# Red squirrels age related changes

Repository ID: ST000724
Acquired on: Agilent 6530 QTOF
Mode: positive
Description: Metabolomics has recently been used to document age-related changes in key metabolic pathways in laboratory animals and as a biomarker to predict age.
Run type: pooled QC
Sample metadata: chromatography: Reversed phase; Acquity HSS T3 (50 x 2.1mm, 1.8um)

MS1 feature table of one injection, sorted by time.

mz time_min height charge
333.207 19.73 2.5e3 -
285.222 19.73 2.5e3 -
301.217 19.74 5.3e3 -
396.312 19.76 2.9e3 -
513.320 19.77 9.6e3 1
850.185 19.77 2.6e3 -
331.189 19.78 1.4e4 -
291.196 19.78 9.2e3 1
455.315 19.78 2.5e3 -
267.193 19.79 5.7e3 -
479.335 19.79 2.4e3 -
227.202 19.80 4.0e3 -
399.201 19.80 2.8e3 -
140.994 19.81 3.2e3 -
237.185 19.81 2.6e3 -
191.180 19.82 9.3e3 1
435.201 19.82 8.6e3 1
251.168 19.83 2.7e3 -
135.117 19.83 2.4e3 -
357.205 19.85 4.5e3 -
235.170 19.86 1.4e4 1
221.153 19.86 3.5e3 -
239.166 19.87 1.0e4 1
372.312 19.87 3.1e3 -
606.344 19.88 5.6e3 1
251.197 19.93 3.5e3 -
258.279 19.93 2.4e3 -
291.193 19.93 5.9e3 1
798.511 19.94 2.4e3 -
279.196 19.94 2.4e3 -
303.160 19.95 3.8e3 -
265.178 19.96 5.1e3 -
311.121 19.98 3.1e3 -
185.153 19.98 2.5e3 -
301.179 19.98 8.4e3 1
296.222 19.98 6.1e3 -
140.992 19.98 3.2e3 -
420.278 19.98 2.8e3 -
587.358 19.98 2.4e3 -
191.179 20.00 1.1e4 1
297.238 20.00 5.6e3 -
135.116 20.00 3.2e3 -
332.279 20.01 9.1e3 -
311.126 20.01 2.7e3 -
445.331 20.03 5.2e3 1
339.249 20.03 4.5e3 -
851.549 20.03 4.3e3 1
331.210 20.03 2.5e3 -
606.333 20.03 7.0e3 1
961.698 20.03 5.2e3 1
463.341 20.03 4.9e3 -
622.302 20.03 3.9e3 1
612.292 20.03 3.6e3 -
597.328 20.03 3.0e3 -
299.119 20.04 5.4e3 -
252.129 20.04 3.8e3 -
307.191 20.06 2.7e3 -
281.174 20.07 2.5e3 -
519.262 20.08 4.2e3 -
140.995 20.09 2.9e3 -
330.250 20.10 4.7e3 -
372.309 20.10 3.6e3 -
289.180 20.11 5.4e3 -
330.254 20.11 5.3e3 -
354.247 20.12 5.0e3 -
376.305 20.13 3.4e3 -
239.166 20.13 9.5e3 -
184.987 20.13 8.2e3 -
267.194 20.14 3.9e3 -
522.286 20.16 3.7e3 -
333.206 20.16 3.5e3 -
129.982 20.16 2.5e3 -
464.284 20.17 7.8e3 1
167.014 20.19 5.0e3 -
432.333 20.20 1.1e4 1
142.969 20.20 3.9e3 -
259.189 20.21 5.5e3 -
147.066 20.21 3.7e3 -
249.185 20.22 1.0e4 1
129.054 20.22 5.0e3 -
305.174 20.22 3.2e3 -
221.154 20.22 2.9e3 -
365.136 20.23 2.8e3 1
301.142 20.23 5.7e3 -
167.019 20.23 5.0e3 -
333.209 20.23 3.2e3 1
271.173 20.23 2.4e3 -
333.204 20.24 3.6e3 -
357.275 20.24 2.5e3 -
295.226 20.25 3.5e3 -
181.158 20.25 3.3e3 -
142.971 20.25 3.3e3 -
140.994 20.25 3.3e3 -
241.181 20.26 1.5e4 1
140.068 20.26 2.5e3 -
376.304 20.30 4.0e3 1
267.194 20.30 3.6e3 -
225.149 20.31 1.1e4 1
291.193 20.33 3.0e3 -
577.376 20.34 2.5e3 1
